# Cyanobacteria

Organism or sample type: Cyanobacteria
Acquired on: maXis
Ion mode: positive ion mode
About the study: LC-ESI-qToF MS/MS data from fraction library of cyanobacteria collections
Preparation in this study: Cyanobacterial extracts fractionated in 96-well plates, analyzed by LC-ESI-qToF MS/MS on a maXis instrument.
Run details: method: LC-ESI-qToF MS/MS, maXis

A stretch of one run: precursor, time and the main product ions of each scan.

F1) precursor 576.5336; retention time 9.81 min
large (30-100%) | 226.9510; 291.1772; 380.2844; 442.8725; 443.8886; 483.7577; 565.3880; 565.8095; 573.9060; 574.4040

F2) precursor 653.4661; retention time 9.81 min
large (30-100%) | 479.2337; 480.2398; 507.2598; 551.2654; 552.2578; 565.2728; 566.2845; 567.2877; 593.2742; 594.2851

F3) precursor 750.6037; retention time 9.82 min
large (30-100%) | 709.3792; 710.3831; 711.3752
medium (10-30%) | 693.3430; 712.3748; 747.5557
small (0-10%) | 272.2015; 695.3482; 735.5127; 747.5046

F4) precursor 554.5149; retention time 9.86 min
large (30-100%) | 216.9192; 221.1419; 226.9554; 243.1584; 352.8904; 509.3490; 543.3813; 543.8782; 552.3455; 552.6359

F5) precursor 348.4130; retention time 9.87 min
large (30-100%) | 146.9792; 171.0934; 197.0301; 225.1455; 249.1451; 289.1714; 297.6990; 302.2168; 346.2198

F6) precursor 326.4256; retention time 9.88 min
large (30-100%) | 256.2642
medium (10-30%) | 134.0249; 174.9722; 177.8157; 240.1666; 250.1511; 257.2692; 265.1801; 283.0092; 286.3293

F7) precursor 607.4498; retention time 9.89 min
large (30-100%) | 461.2255; 505.2258; 547.2724; 548.2717; 549.2811
medium (10-30%) | 156.9486; 433.2372; 459.2210; 574.0523; 581.3358

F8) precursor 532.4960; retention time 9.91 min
large (30-100%) | 231.9249; 242.0757; 338.6931; 359.7739; 395.2225; 402.3069; 453.7825; 463.2752; 521.3775; 529.3806

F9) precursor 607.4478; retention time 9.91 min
large (30-100%) | 243.1791; 265.9580; 410.2195; 461.2413; 547.2673; 548.2689
medium (10-30%) | 177.0536; 221.9857; 320.1469; 576.3851

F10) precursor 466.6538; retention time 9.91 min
large (30-100%) | 135.0772; 180.1503; 209.0067; 226.9521; 291.7006; 297.6845; 332.9611; 432.3611; 463.2538; 464.2222

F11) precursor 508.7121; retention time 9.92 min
large (30-100%) | 201.1229; 226.9532; 254.2808; 256.2614; 267.2738; 284.3258; 306.8993; 439.1396; 464.5052; 506.4603

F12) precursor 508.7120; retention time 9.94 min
large (30-100%) | 181.1288; 226.9490; 246.1263; 254.2833; 256.2944; 304.8127; 320.6776; 481.2842; 505.3428; 506.4218

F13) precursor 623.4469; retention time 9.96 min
large (30-100%) | 550.2525; 564.2738; 565.2719; 620.4105
medium (10-30%) | 158.9590; 477.2302; 535.2505; 545.2499; 620.9242; 621.4084

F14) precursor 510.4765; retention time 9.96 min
large (30-100%) | 508.5799
small (0-10%) | 224.0180; 262.9520; 371.1661; 464.5316; 499.3708; 500.2062; 508.3100; 508.3621; 508.4041

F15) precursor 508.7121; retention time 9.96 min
large (30-100%) | 134.1077; 158.9665; 267.2022; 283.9871; 293.2114; 397.2283; 402.2989; 453.7656; 506.3528; 506.9754

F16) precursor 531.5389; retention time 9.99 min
large (30-100%) | 237.1812; 404.3238; 445.3273; 446.3464
medium (10-30%) | 247.1266; 293.2161; 405.3031; 433.3302; 513.3875; 529.3822

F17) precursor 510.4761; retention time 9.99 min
large (30-100%) | 508.5790
small (0-10%) | 235.1727; 265.1703; 435.9603; 474.2479; 499.3491; 507.3596; 507.3971; 507.8719; 508.7112

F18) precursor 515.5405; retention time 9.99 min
large (30-100%) | 242.0295; 243.9401; 297.2390; 309.2137; 316.8519; 317.2072; 446.4168; 489.3933; 513.3531; 513.3890

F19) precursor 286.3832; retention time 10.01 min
large (30-100%) | 94.0743; 115.0771; 136.1156; 152.9489; 220.9350; 229.8907; 268.3262; 284.2911; 284.3329

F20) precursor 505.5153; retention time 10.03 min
large (30-100%) | 221.1214; 252.8936; 280.2047; 312.1839; 445.3284; 487.3745; 488.3791; 489.3905; 499.8604; 503.3656

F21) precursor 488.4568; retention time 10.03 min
large (30-100%) | 152.9439; 221.1538; 224.0837; 351.1962; 386.8387; 421.3409; 485.3522; 485.7894; 486.3810; 486.5052

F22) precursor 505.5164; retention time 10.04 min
large (30-100%) | 184.8868; 199.1248; 417.3018; 434.3336; 445.3248; 446.3278; 487.3746; 488.3818; 489.3891
medium (10-30%) | 404.3269

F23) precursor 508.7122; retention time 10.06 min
large (30-100%) | 195.1018; 256.3060; 270.2716; 387.2842; 392.3272; 404.3239; 404.3648; 417.6642; 506.3948; 506.5812

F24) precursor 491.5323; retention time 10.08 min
large (30-100%) | 288.9189; 488.3295; 488.3818; 488.8270; 489.3349; 489.3922; 489.8384
medium (10-30%) | 242.2827; 378.2956; 413.2455

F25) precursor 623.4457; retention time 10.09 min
large (30-100%) | 564.2697; 565.2737
medium (10-30%) | 270.8573; 435.2148; 449.2274; 463.2113; 477.2314; 535.2335; 551.2526; 579.3021

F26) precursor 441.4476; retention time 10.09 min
large (30-100%) | 135.0771; 160.9216; 226.9531; 260.8941; 267.1273; 298.3166; 313.3477; 406.4037; 438.7599; 441.4533

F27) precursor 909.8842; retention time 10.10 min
large (30-100%) | 226.9503; 228.9647; 362.9243; 397.2382; 441.3316; 566.8809; 567.8799; 646.7599; 770.8570; 838.8019

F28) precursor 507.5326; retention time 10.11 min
large (30-100%) | 221.1860; 433.3274; 434.3284; 441.3315
medium (10-30%) | 280.1998; 309.2058; 392.3227; 442.3356; 489.3891; 505.3810

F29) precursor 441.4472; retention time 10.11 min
large (30-100%) | 185.1273; 226.9551; 272.8291; 274.1453; 280.1108; 285.1619; 315.7971; 371.1708; 398.7548; 439.4733

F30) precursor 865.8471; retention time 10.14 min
large (30-100%) | 158.9676; 226.9516; 226.9823; 270.9820; 320.8651; 362.9288; 459.0553; 527.2136; 791.4979; 795.3813

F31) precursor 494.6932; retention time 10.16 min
large (30-100%) | 491.4066; 492.4091
medium (10-30%) | 226.9494
small (0-10%) | 158.9633; 242.2799; 270.3145; 455.3098; 456.3146; 492.2787; 492.5513

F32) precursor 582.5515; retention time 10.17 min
large (30-100%) | 145.1229; 172.1178; 214.1499; 232.1344; 294.2144; 335.2165; 362.9378; 378.8962; 551.3461; 579.9236

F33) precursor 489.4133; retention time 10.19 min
large (30-100%) | 453.3071; 454.3103
medium (10-30%) | 417.3311; 455.3043; 486.5031
small (0-10%) | 233.1290; 255.1140; 455.3719; 456.3078; 487.5051

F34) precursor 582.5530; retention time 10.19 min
large (30-100%) | 141.1214; 162.9830; 177.1132; 226.9562; 251.2410; 319.9656; 328.2329; 518.8088; 579.6337; 580.4203

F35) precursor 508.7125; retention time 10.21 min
large (30-100%) | 109.1009; 113.1299; 226.9550; 293.2113; 405.2936; 405.3737; 406.3022; 433.3311; 492.5511; 504.5500

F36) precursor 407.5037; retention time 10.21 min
large (30-100%) | 209.2010
medium (10-30%) | 83.9413; 134.0962; 139.1232; 177.1104; 177.7863; 210.2038; 253.1114; 378.2143; 389.3923

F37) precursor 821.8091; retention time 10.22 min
large (30-100%) | 226.9516; 295.1498; 336.9340; 346.7933; 357.1895; 387.1315; 416.6562; 476.3600; 550.9621; 683.4573

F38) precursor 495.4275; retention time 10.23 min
large (30-100%) | 226.9497; 242.2826; 493.3896
medium (10-30%) | 158.9621; 243.2917; 270.3120; 362.9232; 368.2660; 455.1313; 492.5458

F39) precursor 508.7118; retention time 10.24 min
large (30-100%) | 181.1984; 207.0979; 271.3193; 277.2177; 306.9144; 373.2350; 404.2906; 405.2993; 418.2579; 455.2883

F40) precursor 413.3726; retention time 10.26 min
large (30-100%) | 147.1192; 301.1388; 410.4702; 411.4720
medium (10-30%) | 105.0697; 123.1167; 127.1160; 235.2034; 272.3171; 303.1342

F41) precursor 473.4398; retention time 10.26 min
large (30-100%) | 305.1283; 361.1899; 362.1971; 417.2545
medium (10-30%) | 249.0662; 291.8846; 306.1340; 418.2572; 471.3242
small (0-10%) | 200.9552

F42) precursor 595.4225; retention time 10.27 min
large (30-100%) | 495.2993; 559.2887; 560.2947; 561.2907
medium (10-30%) | 325.1161; 361.0894; 363.0992; 523.3080; 525.2429; 528.2441

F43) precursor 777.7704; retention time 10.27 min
large (30-100%) | 122.0944; 278.1765; 308.3354; 363.0275; 387.1165; 470.3952; 522.5727; 569.3188; 639.4198; 774.8987

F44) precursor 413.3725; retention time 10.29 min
large (30-100%) | 123.1191; 151.1456; 301.1389; 406.8947; 410.4704; 411.3074; 411.4718
medium (10-30%) | 44.9784; 174.9068; 309.8751

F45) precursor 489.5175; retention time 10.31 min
large (30-100%) | 291.1916; 487.3777
medium (10-30%) | 159.1202; 226.9529; 381.3022; 451.2979; 451.3461; 453.3010; 487.2688; 489.5238

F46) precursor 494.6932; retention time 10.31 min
large (30-100%) | 67.0023; 125.0252; 195.1751; 226.9515; 242.2804; 360.3227; 459.6737; 467.2964; 491.4020; 492.5484

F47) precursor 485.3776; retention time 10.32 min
large (30-100%) | 482.5293; 483.5328
medium (10-30%) | 213.1031; 253.0870; 255.2906; 258.2755; 291.1947; 451.2936; 451.8281; 483.3376

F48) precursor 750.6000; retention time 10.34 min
large (30-100%) | 709.3802; 710.3820; 711.3780
medium (10-30%) | 712.3846
small (0-10%) | 655.3134; 693.3569; 694.3439; 695.3466; 713.3792; 746.8456

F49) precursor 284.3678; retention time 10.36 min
large (30-100%) | 149.1288; 226.9528; 266.2847
medium (10-30%) | 252.2255

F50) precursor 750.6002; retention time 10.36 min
large (30-100%) | 709.3770; 710.3806; 711.3781
medium (10-30%) | 712.3790
small (0-10%) | 286.3152; 441.2896; 693.3436; 695.3514; 696.3425; 713.3778

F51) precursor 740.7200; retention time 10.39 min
large (30-100%) | 226.9477; 402.2437; 564.4937; 565.4957
medium (10-30%) | 236.1523; 474.3720; 640.4778; 641.4792; 709.5660; 724.5739

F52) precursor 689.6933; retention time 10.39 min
large (30-100%) | 69.9725; 155.1070; 226.9469; 383.2544; 434.2962; 515.3436; 518.3790; 686.4317; 687.4324; 687.6368

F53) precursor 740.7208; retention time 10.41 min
large (30-100%) | 564.4950; 565.4962
medium (10-30%) | 226.9501; 474.3832; 566.4998
small (0-10%) | 235.1319; 724.5738; 725.5803; 738.6595; 740.7185

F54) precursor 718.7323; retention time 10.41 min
large (30-100%) | 524.5036; 542.5141; 543.5158
medium (10-30%) | 258.2429; 266.2826; 267.2912; 284.2949; 506.4933; 525.5074
small (0-10%) | 700.5349

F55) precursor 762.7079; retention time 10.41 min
large (30-100%) | 226.9494; 313.2781; 425.2628; 460.2874; 522.5963; 575.3850; 594.5169; 700.4955; 744.5123; 760.5792

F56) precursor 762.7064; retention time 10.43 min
large (30-100%) | 116.9920; 226.9498; 312.2526; 346.2733; 522.5982; 523.5900; 639.4489; 744.4963; 745.5011; 760.5692

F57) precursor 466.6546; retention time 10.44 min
large (30-100%) | 111.1157; 175.1142; 226.9509; 229.0642; 251.2017; 252.2036; 292.2411; 330.2219; 381.3290; 427.2885

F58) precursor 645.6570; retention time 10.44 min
large (30-100%) | 135.0772; 152.0541; 192.9704; 303.1510; 507.1310; 507.3979; 508.4080; 580.7834; 630.2244; 643.4465

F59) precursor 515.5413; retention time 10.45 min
large (30-100%) | 158.9615; 199.2002; 226.9508; 273.1710; 295.9468; 319.2249; 485.3480; 512.3297; 512.3612; 513.3928

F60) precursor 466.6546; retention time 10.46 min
large (30-100%) | 125.1325; 183.1364; 201.1428; 223.0187; 240.8607; 251.1995; 330.8914; 381.3347; 395.3454; 449.1830
